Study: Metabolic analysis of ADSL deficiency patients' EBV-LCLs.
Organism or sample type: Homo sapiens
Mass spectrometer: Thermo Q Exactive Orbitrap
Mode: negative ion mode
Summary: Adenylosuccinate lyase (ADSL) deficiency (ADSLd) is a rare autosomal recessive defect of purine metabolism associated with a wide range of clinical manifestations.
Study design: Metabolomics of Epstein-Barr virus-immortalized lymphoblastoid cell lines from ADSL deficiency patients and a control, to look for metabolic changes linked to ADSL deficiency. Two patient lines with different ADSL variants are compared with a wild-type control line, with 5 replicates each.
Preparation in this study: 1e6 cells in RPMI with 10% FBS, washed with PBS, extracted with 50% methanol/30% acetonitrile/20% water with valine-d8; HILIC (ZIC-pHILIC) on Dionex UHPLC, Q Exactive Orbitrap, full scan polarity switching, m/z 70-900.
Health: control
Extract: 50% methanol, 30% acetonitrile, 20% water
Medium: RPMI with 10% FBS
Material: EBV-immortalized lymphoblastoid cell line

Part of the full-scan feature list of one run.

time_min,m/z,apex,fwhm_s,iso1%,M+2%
10.49,194.906,7.7e5,10,-,-
10.49,74.025,4.2e5,8,-,-
10.49,154.947,3.6e5,10,-,-
10.49,116.929,3.5e5,14,-,-
10.49,232.925,3.2e5,9,-,-
10.49,173.957,2.9e5,10,-,-
10.49,78.919,2.0e5,14,-,-
10.49,229.072,1.5e5,29,-,-
10.49,228.932,1.4e5,9,-,-
10.49,195.906,1.0e5,11,-,-
10.49,208.935,8.9e4,6,-,-
10.49,241.012,7.4e4,6,-,-
10.49,313.931,6.5e4,8,-,-
10.49,404.105,6.4e4,6,-,-
10.52,664.119,3.4e5,10,26,-
10.52,235.954,2.2e5,10,-,-
10.52,390.020,1.6e5,7,-,-
10.52,156.943,1.1e5,19,-,-
10.52,72.009,1.1e5,26,-,-
10.52,219.187,1.1e5,6,-,-
10.52,254.882,9.9e4,9,-,-
10.52,199.061,8.9e4,31,-,-
10.52,272.884,8.2e4,8,-,-
10.52,252.884,7.9e4,9,52,-
10.52,164.083,6.9e4,18,-,-
10.52,108.022,6.4e4,19,-,-
10.52,140.978,6.1e4,9,-,-
10.54,170.997,8.3e5,18,-,-
10.54,368.038,8.1e5,10,12,-
10.54,278.001,4.3e5,6,-,-
10.54,85.030,3.9e5,78,-,-
10.54,350.041,1.9e5,10,-,-
10.54,238.109,1.7e5,19,-,-
10.54,126.905,1.3e5,20,-,-
10.54,201.077,1.3e5,28,-,-
10.54,227.093,1.1e5,14,-,-
10.54,166.023,9.1e4,20,-,-
10.54,321.131,8.4e4,7,-,-
10.54,245.103,8.3e4,13,-,-
10.54,411.090,7.9e4,9,-,-
